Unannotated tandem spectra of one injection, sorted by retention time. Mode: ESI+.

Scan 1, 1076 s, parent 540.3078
| Product m/z | Height |
| ----- | ----- |
| 127.0328 | 5 |
| 139.1071 | 5 |
| 184.1349 | 4 |
| 224.0644 | 2 |
| 309.1127 | 10 |
| 437.2472 | 100 |
| 438.2407 | 9 |
| 496.3092 | 97 |
| 496.3325 | 30 |
| 540.3048 | 34 |

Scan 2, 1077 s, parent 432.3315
| Product m/z | Height |
| ----- | ----- |
| 58.0663 | 5 |
| 59.0767 | 6 |
| 118.0863 | 100 |
| 144.0832 | 4 |
| 146.0941 | 2 |
| 184.0833 | 3 |
| 195.0911 | 2 |
| 263.1443 | 5 |
| 319.1253 | 3 |
| 386.1461 | 1 |
| 432.3260 | 65 |

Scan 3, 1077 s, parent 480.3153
| Product m/z | Height |
| ----- | ----- |
| 67.0574 | 13 |
| 81.0726 | 4 |
| 93.0571 | 10 |
| 109.1036 | 26 |
| 155.1054 | 87 |
| 166.0524 | 5 |
| 171.1003 | 11 |
| 173.1157 | 40 |
| 185.1375 | 5 |
| 188.1407 | 5 |
| 259.1971 | 8 |
| 277.2135 | 74 |
| 287.1484 | 100 |
| 295.2274 | 39 |
| 295.2425 | 13 |
| 321.1423 | 4 |
| 331.2327 | 9 |
| 333.2211 | 5 |

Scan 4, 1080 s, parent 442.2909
| Product m/z | Height |
| ----- | ----- |
| 55.0600 | 10 |
| 70.0687 | 9 |
| 72.0760 | 12 |
| 72.0836 | 27 |
| 86.0985 | 63 |
| 99.0445 | 17 |
| 152.1009 | 26 |
| 184.1306 | 54 |
| 184.1550 | 14 |
| 188.1397 | 19 |
| 194.1205 | 5 |
| 212.1264 | 60 |
| 231.1686 | 100 |
| 424.2384 | 21 |
| 442.2968 | 36 |

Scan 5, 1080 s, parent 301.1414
| Product m/z | Height |
| ----- | ----- |
| 57.0715 | 34 |
| 72.0821 | 75 |
| 79.0553 | 39 |
| 91.0584 | 14 |
| 127.0099 | 100 |
| 145.0987 | 71 |
| 153.0718 | 18 |
| 212.9905 | 43 |
| 265.1384 | 72 |

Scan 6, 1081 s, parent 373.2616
| Product m/z | Height |
| ----- | ----- |
| 73.0464 | 22 |
| 75.0492 | 11 |
| 86.0944 | 13 |
| 185.1599 | 13 |
| 224.9331 | 9 |
| 250.9674 | 15 |
| 250.9875 | 28 |
| 251.9709 | 22 |
| 252.9653 | 75 |
| 266.9954 | 10 |
| 267.0104 | 22 |
| 268.9891 | 100 |
| 280.9615 | 21 |
| 283.0564 | 33 |
| 327.1204 | 14 |
| 338.2539 | 37 |
| 355.2996 | 18 |
| 357.0712 | 69 |

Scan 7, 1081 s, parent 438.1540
| Product m/z | Height |
| ----- | ----- |
| 70.0661 | 31 |
| 135.0422 | 21 |
| 177.0715 | 36 |
| 186.0635 | 19 |
| 204.0609 | 33 |
| 216.0974 | 13 |
| 235.0701 | 28 |
| 244.0928 | 100 |
| 256.0906 | 15 |
| 259.2054 | 29 |
| 320.1212 | 33 |
| 323.1000 | 33 |
| 332.1308 | 25 |
| 364.1295 | 17 |
| 366.1790 | 35 |
| 392.1425 | 18 |
| 392.1549 | 81 |
| 410.1546 | 56 |

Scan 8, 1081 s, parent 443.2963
| Product m/z | Height |
| ----- | ----- |
| 70.0685 | 15 |
| 72.0821 | 31 |
| 86.0992 | 100 |
| 184.1281 | 73 |
| 277.1542 | 90 |
| 311.1293 | 32 |
| 425.2781 | 74 |

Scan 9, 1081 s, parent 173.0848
| Product m/z | Height |
| ----- | ----- |
| 55.9413 | 14 |
| 62.9896 | 4 |
| 72.9379 | 20 |
| 76.0239 | 17 |
| 88.0193 | 14 |
| 90.9053 | 100 |
| 90.9743 | 9 |
| 91.0565 | 9 |
| 103.0279 | 19 |
| 117.0516 | 10 |
| 144.0822 | 23 |
| 173.0842 | 38 |

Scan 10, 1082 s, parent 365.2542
| Product m/z | Height |
| ----- | ----- |
| 55.0613 | 9 |
| 57.0348 | 17 |
| 79.0591 | 15 |
| 81.0726 | 21 |
| 95.0903 | 11 |
| 97.0980 | 17 |
| 131.0849 | 26 |
| 137.0934 | 27 |
| 147.1176 | 7 |
| 155.0969 | 7 |
| 163.1058 | 37 |
| 175.1051 | 8 |
| 178.0879 | 15 |
| 198.9038 | 8 |
| 275.2044 | 100 |
| 293.2051 | 74 |
| 293.2144 | 20 |

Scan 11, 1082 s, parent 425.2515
| Product m/z | Height |
| ----- | ----- |
| 121.0643 | 4 |
| 251.1440 | 5 |
| 263.1761 | 5 |
| 425.2544 | 100 |

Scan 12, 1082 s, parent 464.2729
| Product m/z | Height |
| ----- | ----- |
| 73.0518 | 4 |
| 120.0811 | 2 |
| 139.0318 | 3 |
| 252.1263 | 16 |
| 351.1875 | 7 |
| 351.2067 | 11 |
| 464.2739 | 100 |

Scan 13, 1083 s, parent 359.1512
| Product m/z | Height |
| ----- | ----- |
| 55.0590 | 12 |
| 72.0804 | 28 |
| 86.0978 | 38 |
| 94.0412 | 24 |
| 122.0275 | 18 |
| 130.0730 | 28 |
| 137.0604 | 100 |
| 137.1364 | 19 |
| 141.0719 | 10 |
| 160.0705 | 21 |
| 181.0229 | 22 |
| 218.0989 | 12 |
| 313.0928 | 58 |

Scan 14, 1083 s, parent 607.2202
| Product m/z | Height |
| ----- | ----- |
| 236.1718 | 1 |
| 419.0571 | 6 |
| 440.1201 | 4 |
| 440.1416 | 10 |
| 607.2277 | 100 |

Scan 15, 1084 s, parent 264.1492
| Product m/z | Height |
| ----- | ----- |
| 81.0438 | 5 |
| 154.0725 | 4 |
| 168.0806 | 13 |
| 169.0950 | 3 |
| 180.0803 | 15 |
| 181.0801 | 6 |
| 181.0923 | 5 |
| 182.1017 | 3 |
| 183.1060 | 6 |
| 184.1115 | 7 |
| 193.0808 | 3 |
| 221.1098 | 21 |
| 221.1221 | 7 |
| 222.1154 | 9 |
| 232.0917 | 4 |
| 237.1407 | 35 |
| 248.1197 | 12 |
| 264.1471 | 100 |

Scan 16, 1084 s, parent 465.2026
| Product m/z | Height |
| ----- | ----- |
| 255.1263 | 1 |
| 265.1145 | 3 |
| 293.1048 | 5 |
| 303.1190 | 2 |
| 375.2204 | 14 |
| 403.2010 | 4 |
| 421.2093 | 5 |
| 447.2022 | 6 |
| 465.2053 | 100 |

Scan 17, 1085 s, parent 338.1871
| Product m/z | Height |
| ----- | ----- |
| 154.0618 | 2 |
| 167.0799 | 2 |
| 180.0781 | 5 |
| 181.0687 | 3 |
| 182.0734 | 3 |
| 195.0888 | 23 |
| 197.1027 | 2 |
| 206.0819 | 2 |
| 207.0792 | 6 |
| 208.0888 | 12 |
| 208.1098 | 3 |
| 222.1000 | 49 |
| 223.1088 | 79 |
| 224.1170 | 9 |
| 236.1315 | 2 |
| 250.1463 | 3 |
| 292.1823 | 2 |
| 338.1878 | 100 |

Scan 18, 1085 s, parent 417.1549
| Product m/z | Height |
| ----- | ----- |
| 72.0839 | 29 |
| 86.0989 | 74 |
| 96.0824 | 33 |
| 123.0404 | 16 |
| 130.0568 | 17 |
| 131.0477 | 22 |
| 167.0700 | 100 |
| 181.0499 | 59 |
| 257.2007 | 31 |
| 327.1153 | 61 |
| 353.1640 | 36 |
| 364.2917 | 28 |
| 381.3050 | 66 |
| 382.2867 | 57 |
| 399.0797 | 39 |
| 399.3131 | 19 |
| 399.3278 | 19 |
| 417.1601 | 30 |

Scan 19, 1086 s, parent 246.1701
| Product m/z | Height |
| ----- | ----- |
| 56.9700 | 1 |
| 58.0663 | 1 |
| 69.0718 | 33 |
| 86.0980 | 100 |
| 93.0712 | 1 |
| 132.1008 | 5 |
| 200.1624 | 41 |
| 228.1205 | 6 |
| 246.1705 | 2 |

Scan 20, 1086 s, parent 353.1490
| Product m/z | Height |
| ----- | ----- |
| 57.0710 | 5 |
| 67.0574 | 4 |
| 103.0516 | 10 |
| 105.0718 | 10 |
| 117.0577 | 3 |
| 120.0798 | 17 |
| 125.0942 | 7 |
| 130.0618 | 38 |
| 132.0818 | 100 |
| 160.0700 | 18 |
| 178.0860 | 68 |
| 205.1365 | 7 |
| 307.1282 | 26 |
| 307.1502 | 28 |
| 317.2228 | 8 |
| 325.1666 | 13 |
| 335.2417 | 32 |
| 353.1465 | 46 |

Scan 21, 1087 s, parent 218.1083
| Product m/z | Height |
| ----- | ----- |
| 56.9453 | 2 |
| 70.0660 | 3 |
| 72.0816 | 4 |
| 78.0455 | 6 |
| 81.0339 | 4 |
| 83.0480 | 4 |
| 84.0817 | 21 |
| 104.0564 | 2 |
| 112.0762 | 1 |
| 122.0695 | 3 |
| 123.0686 | 4 |
| 126.0945 | 2 |
| 128.1083 | 14 |
| 152.1105 | 3 |
| 156.1006 | 10 |
| 170.1149 | 2 |
| 200.1264 | 100 |

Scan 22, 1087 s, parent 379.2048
| Product m/z | Height |
| ----- | ----- |
| 55.0544 | 4 |
| 79.0516 | 2 |
| 201.0403 | 5 |
| 248.9443 | 9 |
| 264.1285 | 36 |
| 271.0167 | 10 |
| 293.2278 | 3 |
| 344.2608 | 11 |
| 361.2645 | 15 |
| 379.2020 | 100 |

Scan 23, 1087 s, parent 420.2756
| Product m/z | Height |
| ----- | ----- |
| 71.0876 | 10 |
| 117.0722 | 7 |
| 144.0848 | 7 |
| 149.0237 | 67 |
| 152.0687 | 30 |
| 189.0913 | 17 |
| 279.2328 | 31 |
| 328.1883 | 100 |
| 358.1637 | 35 |
| 384.2569 | 36 |
| 402.2599 | 86 |

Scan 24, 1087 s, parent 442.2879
| Product m/z | Height |
| ----- | ----- |
| 86.0969 | 39 |
| 99.0409 | 11 |
| 184.1301 | 14 |
| 185.9625 | 58 |
| 212.1299 | 100 |
| 223.1084 | 47 |
| 231.1637 | 32 |
| 280.2383 | 18 |
| 281.0918 | 53 |
| 424.1440 | 87 |
| 424.3780 | 65 |

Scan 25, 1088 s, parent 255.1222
| Product m/z | Height |
| ----- | ----- |
| 67.0575 | 2 |
| 68.0236 | 2 |
| 78.0467 | 5 |
| 79.0568 | 5 |
| 93.0687 | 6 |
| 106.0428 | 4 |
| 107.0454 | 2 |
| 111.0434 | 2 |
| 122.0369 | 2 |
| 123.0457 | 23 |
| 135.0448 | 3 |
| 150.0360 | 4 |
| 151.0344 | 14 |
| 151.0478 | 2 |
| 152.0468 | 5 |
| 167.0710 | 100 |
| 209.0822 | 1 |

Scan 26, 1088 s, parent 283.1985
| Product m/z | Height |
| ----- | ----- |
| 55.0577 | 3 |
| 67.0558 | 7 |
| 72.0835 | 14 |
| 83.0890 | 7 |
| 86.0576 | 4 |
| 94.9949 | 12 |
| 142.1214 | 100 |
| 153.0615 | 5 |
| 172.8624 | 32 |
| 180.9983 | 11 |
| 191.0000 | 22 |
| 200.8583 | 28 |
| 250.9836 | 38 |

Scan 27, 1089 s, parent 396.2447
| Product m/z | Height |
| ----- | ----- |
| 121.0271 | 13 |
| 202.1243 | 17 |
| 258.1009 | 19 |
| 258.1162 | 100 |
| 278.0244 | 10 |
| 306.1955 | 31 |
| 360.2433 | 23 |

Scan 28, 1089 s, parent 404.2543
| Product m/z | Height |
| ----- | ----- |
| 70.0675 | 83 |
| 72.0829 | 3 |
| 86.0941 | 6 |
| 86.0997 | 22 |
| 120.0815 | 26 |
| 160.1295 | 24 |
| 173.0413 | 8 |
| 187.1075 | 17 |
| 217.0591 | 23 |
| 217.1331 | 100 |
| 233.1715 | 7 |
| 245.1177 | 10 |
| 245.1310 | 32 |
| 245.1663 | 20 |
| 307.2042 | 50 |
| 307.2224 | 11 |

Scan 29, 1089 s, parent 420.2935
| Product m/z | Height |
| ----- | ----- |
| 57.0706 | 12 |
| 120.0796 | 51 |
| 129.0650 | 35 |
| 149.0240 | 75 |
| 150.0213 | 57 |
| 263.1076 | 100 |
| 328.1321 | 56 |

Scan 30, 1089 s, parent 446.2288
| Product m/z | Height |
| ----- | ----- |
| 73.0470 | 10 |
| 96.0479 | 46 |
| 140.0695 | 84 |
| 165.0609 | 45 |
| 277.2237 | 79 |
| 287.1469 | 100 |
| 324.9800 | 85 |
| 428.3294 | 73 |

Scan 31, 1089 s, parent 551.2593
| Product m/z | Height |
| ----- | ----- |
| 140.0518 | 4 |
| 167.0594 | 46 |
| 185.0697 | 4 |
| 195.0549 | 96 |
| 212.0831 | 71 |
| 249.0986 | 2 |
| 278.1009 | 4 |
| 295.1190 | 59 |
| 308.1520 | 2 |
| 323.1154 | 100 |
| 401.1830 | 9 |
| 419.1655 | 9 |
| 436.1913 | 25 |

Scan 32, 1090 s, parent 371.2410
| Product m/z | Height |
| ----- | ----- |
| 73.0482 | 32 |
| 111.0440 | 5 |
| 129.0566 | 5 |
| 133.0137 | 6 |
| 178.9646 | 6 |
| 192.9826 | 4 |
| 205.0142 | 6 |
| 207.0292 | 5 |
| 222.9370 | 12 |
| 248.9858 | 13 |
| 250.9655 | 62 |
| 265.0194 | 14 |
| 266.9982 | 100 |
| 268.9775 | 7 |
| 281.0494 | 25 |
| 285.0107 | 6 |
| 355.0710 | 35 |
| 371.2420 | 16 |

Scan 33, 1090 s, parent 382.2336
| Product m/z | Height |
| ----- | ----- |
| 70.0682 | 30 |
| 116.0704 | 16 |
| 129.0706 | 3 |
| 153.9979 | 28 |
| 158.1180 | 100 |
| 166.1197 | 12 |
| 171.0287 | 16 |
| 346.2327 | 6 |

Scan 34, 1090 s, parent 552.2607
| Product m/z | Height |
| ----- | ----- |
| 95.0533 | 7 |
| 140.0480 | 4 |
| 167.0645 | 14 |
| 168.0655 | 56 |
| 195.0526 | 70 |
| 196.0597 | 33 |
| 212.0792 | 39 |
| 213.0823 | 16 |
| 295.1194 | 31 |
| 296.1281 | 9 |
| 323.1093 | 16 |
| 323.1242 | 6 |
| 324.1113 | 100 |
| 350.1274 | 20 |
| 390.1566 | 28 |
| 436.1985 | 22 |
| 552.2615 | 63 |

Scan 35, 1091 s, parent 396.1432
| Product m/z | Height |
| ----- | ----- |
| 72.0823 | 7 |
| 78.0398 | 6 |
| 81.0765 | 8 |
| 93.0748 | 2 |
| 120.0912 | 9 |
| 121.0272 | 5 |
| 149.0213 | 10 |
| 187.1036 | 12 |
| 215.0990 | 25 |
| 230.1222 | 16 |
| 258.1126 | 100 |
| 266.1127 | 7 |
| 277.2190 | 14 |
| 350.1618 | 4 |
| 360.2634 | 12 |
| 378.2869 | 8 |
| 396.1431 | 90 |

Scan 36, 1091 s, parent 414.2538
| Product m/z | Height |
| ----- | ----- |
| 70.0675 | 4 |
| 86.0975 | 4 |
| 120.0626 | 3 |
| 134.0650 | 4 |
| 138.1000 | 4 |
| 165.1027 | 3 |
| 178.0579 | 2 |
| 180.0715 | 3 |
| 198.0932 | 5 |
| 226.1511 | 5 |
| 279.2305 | 4 |
| 370.1740 | 39 |
| 370.1883 | 7 |
| 396.2403 | 5 |
| 396.2530 | 5 |
| 396.2852 | 3 |
| 396.3105 | 7 |
| 414.2480 | 100 |

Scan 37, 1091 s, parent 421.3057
| Product m/z | Height |
| ----- | ----- |
| 72.0853 | 29 |
| 170.9250 | 44 |
| 190.1233 | 62 |
| 309.1847 | 40 |
| 313.0305 | 100 |
| 403.2788 | 23 |

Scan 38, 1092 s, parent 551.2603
| Product m/z | Height |
| ----- | ----- |
| 167.0569 | 16 |
| 185.0765 | 8 |
| 195.0529 | 43 |
| 212.0802 | 72 |
| 213.0638 | 13 |
| 278.0867 | 15 |
| 295.1013 | 2 |
| 295.1230 | 28 |
| 304.1001 | 2 |
| 306.0758 | 8 |
| 323.1147 | 100 |
| 399.0926 | 2 |
| 436.1964 | 35 |
| 436.2172 | 6 |
| 551.2588 | 5 |

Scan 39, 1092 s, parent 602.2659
| Product m/z | Height |
| ----- | ----- |
| 70.0662 | 12 |
| 86.0959 | 2 |
| 199.1409 | 4 |
| 257.1104 | 10 |
| 263.1436 | 2 |
| 265.0667 | 100 |

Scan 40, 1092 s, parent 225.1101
| Product m/z | Height |
| ----- | ----- |
| 70.9593 | 3 |
| 73.0435 | 2 |
| 74.0498 | 7 |
| 77.0399 | 8 |
| 118.9969 | 13 |
| 135.0079 | 5 |
| 156.1005 | 3 |
| 164.9658 | 21 |
| 192.9962 | 100 |
| 209.0252 | 39 |

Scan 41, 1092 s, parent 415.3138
| Product m/z | Height |
| ----- | ----- |
| 86.0976 | 7 |
| 124.0618 | 4 |
| 133.1036 | 4 |
| 145.1049 | 4 |
| 166.0988 | 19 |
| 181.1445 | 19 |
| 329.1345 | 20 |
| 333.1799 | 26 |
| 350.2741 | 13 |
| 371.1681 | 100 |
| 371.1873 | 28 |
| 379.3036 | 56 |
| 397.2860 | 29 |
| 397.3076 | 43 |
| 415.3114 | 15 |

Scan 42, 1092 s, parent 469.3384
| Product m/z | Height |
| ----- | ----- |
| 70.0669 | 34 |
| 86.0975 | 34 |
| 105.0703 | 4 |
| 146.1154 | 29 |
| 183.1495 | 96 |
| 185.1639 | 7 |
| 211.1447 | 100 |
| 259.1947 | 8 |
| 259.2019 | 10 |
| 259.2086 | 6 |
| 310.2129 | 12 |
| 324.2365 | 51 |
| 356.2575 | 44 |
| 467.8254 | 15 |
| 469.3453 | 80 |

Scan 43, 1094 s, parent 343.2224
| Product m/z | Height |
| ----- | ----- |
| 57.0724 | 4 |
| 67.0572 | 3 |
| 69.0742 | 17 |
| 70.0678 | 37 |
| 84.9595 | 6 |
| 86.0960 | 56 |
| 91.0559 | 5 |
| 101.0273 | 4 |
| 116.0723 | 64 |
| 121.1079 | 4 |
| 131.0874 | 2 |
| 135.0776 | 2 |
| 137.0596 | 6 |
| 138.0950 | 4 |
| 200.1651 | 100 |
| 228.1606 | 8 |
| 297.1376 | 6 |

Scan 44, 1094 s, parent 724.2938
| Product m/z | Height |
| ----- | ----- |
| 70.0703 | 10 |
| 211.0504 | 7 |
| 239.0417 | 12 |
| 239.0597 | 9 |
| 245.1126 | 100 |
| 256.0744 | 96 |
| 339.0919 | 6 |
| 339.1161 | 4 |
| 358.1865 | 14 |
| 367.0817 | 9 |
| 367.1125 | 46 |
| 480.1890 | 44 |
| 724.2966 | 50 |

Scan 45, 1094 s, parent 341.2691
| Product m/z | Height |
| ----- | ----- |
| 55.0598 | 28 |
| 81.0692 | 44 |
| 91.0583 | 88 |
| 93.0687 | 60 |
| 111.0819 | 98 |
| 139.0548 | 44 |
| 151.0488 | 30 |
| 152.0665 | 91 |
| 152.0800 | 46 |
| 153.0728 | 61 |
| 165.0705 | 71 |
| 165.0813 | 48 |
| 182.1148 | 100 |
| 215.0277 | 91 |
| 227.1420 | 56 |
| 228.0906 | 37 |
| 295.1896 | 42 |
| 323.1455 | 44 |

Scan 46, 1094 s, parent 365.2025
| Product m/z | Height |
| ----- | ----- |
| 138.0536 | 42 |
| 189.0845 | 21 |
| 191.0232 | 14 |
| 268.1359 | 21 |
| 268.1587 | 100 |
| 347.1916 | 28 |

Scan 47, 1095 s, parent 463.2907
| Product m/z | Height |
| ----- | ----- |
| 69.0734 | 4 |
| 79.0548 | 8 |
| 81.0720 | 10 |
| 137.0546 | 8 |
| 149.1263 | 6 |
| 149.1375 | 3 |
| 177.1363 | 6 |
| 185.1291 | 3 |
| 193.1179 | 6 |
| 241.2015 | 11 |
| 259.1967 | 11 |
| 277.2146 | 100 |
| 295.2275 | 80 |
| 313.2325 | 20 |
| 445.1553 | 10 |
| 463.2894 | 15 |

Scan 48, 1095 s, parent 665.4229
| Product m/z | Height |
| ----- | ----- |
| 72.0827 | 6 |
| 86.0992 | 16 |
| 181.0972 | 6 |
| 185.1631 | 27 |
| 209.0955 | 14 |
| 245.2037 | 5 |
| 280.1659 | 17 |
| 308.1668 | 6 |
| 358.2663 | 11 |
| 393.2474 | 40 |
| 393.2650 | 25 |
| 421.1958 | 11 |
| 421.2494 | 88 |
| 421.2841 | 5 |
| 506.3384 | 46 |
| 534.3240 | 100 |
| 647.3237 | 16 |
| 665.4271 | 35 |

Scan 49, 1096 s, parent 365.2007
| Product m/z | Height |
| ----- | ----- |
| 93.0680 | 6 |
| 139.1101 | 30 |
| 163.1184 | 33 |
| 268.1481 | 100 |
| 347.2088 | 48 |

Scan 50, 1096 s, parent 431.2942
| Product m/z | Height |
| ----- | ----- |
| 86.0975 | 100 |
| 87.0973 | 26 |
| 87.1028 | 3 |
| 149.0608 | 17 |
| 158.1120 | 11 |
| 158.1242 | 18 |
| 159.1240 | 42 |
| 171.0181 | 18 |
| 187.1113 | 19 |
| 300.2056 | 60 |
| 385.1979 | 21 |

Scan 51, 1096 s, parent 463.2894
| Product m/z | Height |
| ----- | ----- |
| 69.0746 | 22 |
| 72.0841 | 5 |
| 107.0884 | 7 |
| 133.1083 | 22 |
| 147.1172 | 63 |
| 157.1097 | 16 |
| 193.1228 | 9 |
| 223.1663 | 19 |
| 277.2149 | 86 |
| 295.2199 | 100 |
| 463.2876 | 77 |

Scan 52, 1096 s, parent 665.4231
| Product m/z | Height |
| ----- | ----- |
| 72.0807 | 7 |
| 72.0887 | 2 |
| 86.1001 | 14 |
| 185.1671 | 18 |
| 199.1787 | 4 |
| 209.0912 | 13 |
| 213.1684 | 6 |
| 236.1695 | 4 |
| 280.1652 | 22 |
| 308.1530 | 3 |
| 393.2541 | 100 |
| 421.2107 | 11 |
| 421.2465 | 100 |
| 506.3125 | 15 |
| 534.3229 | 63 |
| 534.3452 | 23 |
| 534.3685 | 4 |
| 665.4214 | 26 |

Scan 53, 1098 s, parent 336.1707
| Product m/z | Height |
| ----- | ----- |
| 134.0962 | 13 |
| 167.0688 | 4 |
| 178.0749 | 15 |
| 193.0769 | 41 |
| 220.0910 | 100 |
| 221.0898 | 27 |
| 221.1005 | 25 |
| 222.0949 | 55 |
| 246.2149 | 18 |
| 249.0719 | 4 |

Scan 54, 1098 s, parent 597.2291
| Product m/z | Height |
| ----- | ----- |
| 167.0706 | 44 |
| 181.0420 | 92 |
| 181.0648 | 18 |
| 191.0643 | 66 |
| 235.0952 | 10 |
| 247.1192 | 43 |
| 261.2282 | 11 |
| 279.2175 | 23 |
| 279.2310 | 80 |
| 333.2711 | 100 |
| 399.1291 | 14 |

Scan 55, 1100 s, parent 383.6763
| Product m/z | Height |
| ----- | ----- |
| 70.0669 | 16 |
| 83.0625 | 13 |
| 103.0534 | 10 |
| 120.0750 | 34 |
| 120.0829 | 100 |
| 121.9916 | 27 |
| 167.9993 | 25 |
| 195.0594 | 20 |
| 278.0344 | 48 |
| 278.0512 | 16 |
| 306.1879 | 25 |
| 310.1484 | 30 |
| 325.1401 | 35 |
| 363.1364 | 37 |
| 383.6722 | 43 |

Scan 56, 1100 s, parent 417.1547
| Product m/z | Height |
| ----- | ----- |
| 103.0502 | 21 |
| 131.0513 | 17 |
| 148.0553 | 9 |
| 151.0327 | 21 |
| 153.0513 | 28 |
| 163.0701 | 27 |
| 167.0690 | 100 |
| 173.0611 | 26 |
| 181.0489 | 63 |
| 191.0672 | 66 |
| 193.0846 | 11 |
| 248.0394 | 9 |
| 295.0914 | 10 |
| 313.1176 | 17 |
| 353.1162 | 15 |
| 385.1064 | 31 |
| 387.1424 | 29 |
| 417.1525 | 40 |

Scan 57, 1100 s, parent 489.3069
| Product m/z | Height |
| ----- | ----- |
| 70.0673 | 18 |
| 72.0826 | 6 |
| 81.0695 | 5 |
| 86.0985 | 4 |
| 199.1865 | 15 |
| 259.1111 | 8 |
| 263.1412 | 100 |
| 268.0787 | 3 |

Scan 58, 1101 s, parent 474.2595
| Product m/z | Height |
| ----- | ----- |
| 70.0651 | 26 |
| 86.0942 | 7 |
| 99.0459 | 5 |
| 120.0841 | 36 |
| 200.1049 | 25 |
| 202.0921 | 7 |
| 212.0720 | 4 |
| 229.1536 | 100 |
| 230.0931 | 11 |
| 322.1570 | 9 |
| 456.2647 | 21 |
| 474.2603 | 22 |

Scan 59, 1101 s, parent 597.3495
| Product m/z | Height |
| ----- | ----- |
| 132.0959 | 10 |
| 137.1273 | 32 |
| 138.0634 | 75 |
| 179.0686 | 49 |
| 181.0532 | 25 |
| 261.2269 | 30 |
| 279.2197 | 61 |
| 279.2356 | 76 |
| 297.2348 | 31 |
| 315.2589 | 32 |
| 333.2608 | 100 |
| 353.0937 | 51 |
| 597.3529 | 45 |

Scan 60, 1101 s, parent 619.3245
| Product m/z | Height |
| ----- | ----- |
| 196.0798 | 8 |
| 212.1048 | 9 |
| 619.3204 | 100 |

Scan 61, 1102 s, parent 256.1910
| Product m/z | Height |
| ----- | ----- |
| 79.0553 | 13 |
| 89.0576 | 13 |
| 91.0523 | 18 |
| 96.9287 | 14 |
| 115.0518 | 23 |
| 124.9875 | 5 |
| 133.0789 | 16 |
| 152.0668 | 12 |
| 165.0707 | 30 |
| 167.0679 | 36 |
| 167.0803 | 31 |
| 180.0791 | 63 |
| 181.0873 | 13 |
| 182.0947 | 61 |
| 210.0849 | 82 |
| 214.9092 | 7 |
| 228.0963 | 100 |

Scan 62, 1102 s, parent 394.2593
| Product m/z | Height |
| ----- | ----- |
| 305.2601 | 100 |

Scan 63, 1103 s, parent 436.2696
| Product m/z | Height |
| ----- | ----- |
| 57.0353 | 1 |
| 67.0577 | 5 |
| 69.0733 | 2 |
| 86.0935 | 4 |
| 117.0706 | 1 |
| 124.0377 | 39 |
| 137.0611 | 4 |
| 145.0987 | 2 |
| 149.0231 | 9 |
| 155.1093 | 7 |
| 180.1021 | 12 |
| 208.0874 | 4 |
| 208.0998 | 6 |
| 234.1525 | 2 |
| 436.2726 | 100 |

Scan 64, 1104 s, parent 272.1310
| Product m/z | Height |
| ----- | ----- |
| 55.0580 | 7 |
| 65.0417 | 4 |
| 67.0568 | 4 |
| 79.0531 | 3 |
| 81.0674 | 10 |
| 84.9593 | 6 |
| 108.0800 | 5 |
| 120.0826 | 4 |
| 136.0790 | 11 |
| 150.1249 | 5 |
| 156.8969 | 6 |
| 178.1208 | 100 |
| 180.0813 | 5 |
| 201.1192 | 5 |
| 224.1276 | 12 |
| 226.1242 | 33 |
| 228.1119 | 4 |
| 230.8976 | 8 |

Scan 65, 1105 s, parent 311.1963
| Product m/z | Height |
| ----- | ----- |
| 55.0623 | 16 |
| 55.9407 | 4 |
| 69.0721 | 9 |
| 72.9438 | 18 |
| 77.0381 | 14 |
| 107.0919 | 11 |
| 110.0897 | 17 |
| 127.0725 | 6 |
| 138.0915 | 38 |
| 152.0547 | 26 |
| 161.0978 | 7 |
| 192.0426 | 30 |
| 196.0174 | 37 |
| 207.0331 | 100 |
| 241.0886 | 33 |
| 275.1982 | 27 |

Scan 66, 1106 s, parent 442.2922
| Product m/z | Height |
| ----- | ----- |
| 72.0841 | 45 |
| 86.0986 | 34 |
| 99.0469 | 28 |
| 110.0624 | 9 |
| 157.0972 | 20 |
| 166.1204 | 58 |
| 169.0682 | 5 |
| 184.1274 | 22 |
| 184.1381 | 44 |
| 194.1194 | 56 |
| 212.1255 | 100 |
| 231.1705 | 22 |
| 293.1781 | 14 |
| 370.2111 | 31 |
| 424.1888 | 25 |
| 424.2281 | 33 |
| 424.3065 | 33 |
| 442.2942 | 26 |

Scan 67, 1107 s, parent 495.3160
| Product m/z | Height |
| ----- | ----- |
| 67.0562 | 7 |
| 81.0719 | 8 |
| 95.0815 | 12 |
| 95.0887 | 4 |
| 109.1011 | 5 |
| 113.1004 | 6 |
| 121.0666 | 10 |
| 147.1235 | 15 |
| 149.0943 | 4 |
| 183.1069 | 4 |
| 223.1589 | 13 |
| 251.1250 | 38 |
| 261.2097 | 39 |
| 279.2309 | 100 |
| 297.2430 | 72 |
| 372.1878 | 12 |
| 477.1459 | 20 |
| 495.3131 | 57 |

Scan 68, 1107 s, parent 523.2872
| Product m/z | Height |
| ----- | ----- |
| 198.1105 | 1 |
| 240.0456 | 1 |
| 341.1296 | 3 |
| 352.1875 | 6 |
| 362.1649 | 2 |
| 374.1943 | 2 |
| 376.2082 | 5 |
| 376.2309 | 1 |
| 410.2004 | 1 |
| 432.2254 | 4 |
| 451.3044 | 2 |
| 523.2845 | 100 |

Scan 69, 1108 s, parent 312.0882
| Product m/z | Height |
| ----- | ----- |
| 67.0551 | 16 |
| 140.9668 | 15 |
| 146.9893 | 13 |
| 151.0151 | 13 |
| 152.9611 | 31 |
| 153.0082 | 31 |
| 164.9911 | 18 |
| 175.0172 | 21 |
| 182.0002 | 19 |
| 189.0021 | 20 |
| 191.9959 | 25 |
| 197.0283 | 96 |
| 235.0429 | 25 |
| 251.0359 | 40 |
| 253.0496 | 100 |
| 253.0686 | 23 |
| 271.0458 | 12 |
| 271.0699 | 53 |

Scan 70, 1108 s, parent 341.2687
| Product m/z | Height |
| ----- | ----- |
| 55.0203 | 24 |
| 65.0406 | 8 |
| 67.0540 | 2 |
| 79.0536 | 20 |
| 86.0929 | 7 |
| 93.0707 | 7 |
| 111.0799 | 100 |
| 123.0836 | 5 |
| 135.1161 | 6 |
| 147.1203 | 6 |
| 152.0640 | 63 |
| 165.0609 | 9 |
| 166.0787 | 6 |
| 182.0735 | 20 |
| 210.9990 | 5 |
| 229.0316 | 7 |
| 241.0779 | 19 |
| 323.2513 | 31 |

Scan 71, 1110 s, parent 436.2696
| Product m/z | Height |
| ----- | ----- |
| 67.0539 | 3 |
| 78.0360 | 1 |
| 95.0848 | 2 |
| 124.0395 | 24 |
| 257.1815 | 1 |
| 277.2212 | 9 |
| 395.0358 | 9 |
| 418.1271 | 4 |
| 436.2733 | 100 |

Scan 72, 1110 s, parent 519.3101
| Product m/z | Height |
| ----- | ----- |
| 267.0030 | 2 |
| 281.0512 | 12 |
| 281.0602 | 7 |
| 291.1651 | 2 |
| 326.1384 | 4 |
| 326.9545 | 14 |
| 337.1986 | 2 |
| 339.2143 | 12 |
| 344.1441 | 8 |
| 349.1403 | 6 |
| 351.1486 | 18 |
| 351.1711 | 2 |
| 501.2157 | 2 |
| 519.3067 | 100 |

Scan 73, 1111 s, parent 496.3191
| Product m/z | Height |
| ----- | ----- |
| 83.0624 | 21 |
| 83.0869 | 21 |
| 97.0330 | 23 |
| 109.0992 | 16 |
| 145.0974 | 73 |
| 262.2246 | 99 |
| 279.2232 | 13 |
| 280.2304 | 77 |
| 280.2455 | 77 |
| 297.2444 | 26 |
| 383.1937 | 60 |
| 424.2731 | 47 |
| 442.2912 | 16 |
| 478.2694 | 100 |

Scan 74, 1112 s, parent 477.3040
| Product m/z | Height |
| ----- | ----- |
| 53.0429 | 3 |
| 95.0849 | 18 |
| 97.0296 | 7 |
| 107.0518 | 23 |
| 137.1397 | 17 |
| 177.1288 | 19 |
| 198.1096 | 10 |
| 277.2107 | 6 |
| 279.2280 | 31 |
| 295.2237 | 38 |
| 387.1906 | 29 |
| 431.1846 | 23 |
| 477.3057 | 100 |

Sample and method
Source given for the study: vinegar
Instrument: Agilent 5977B,  TripleTOF5600
This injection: material: commercial vinegar
Data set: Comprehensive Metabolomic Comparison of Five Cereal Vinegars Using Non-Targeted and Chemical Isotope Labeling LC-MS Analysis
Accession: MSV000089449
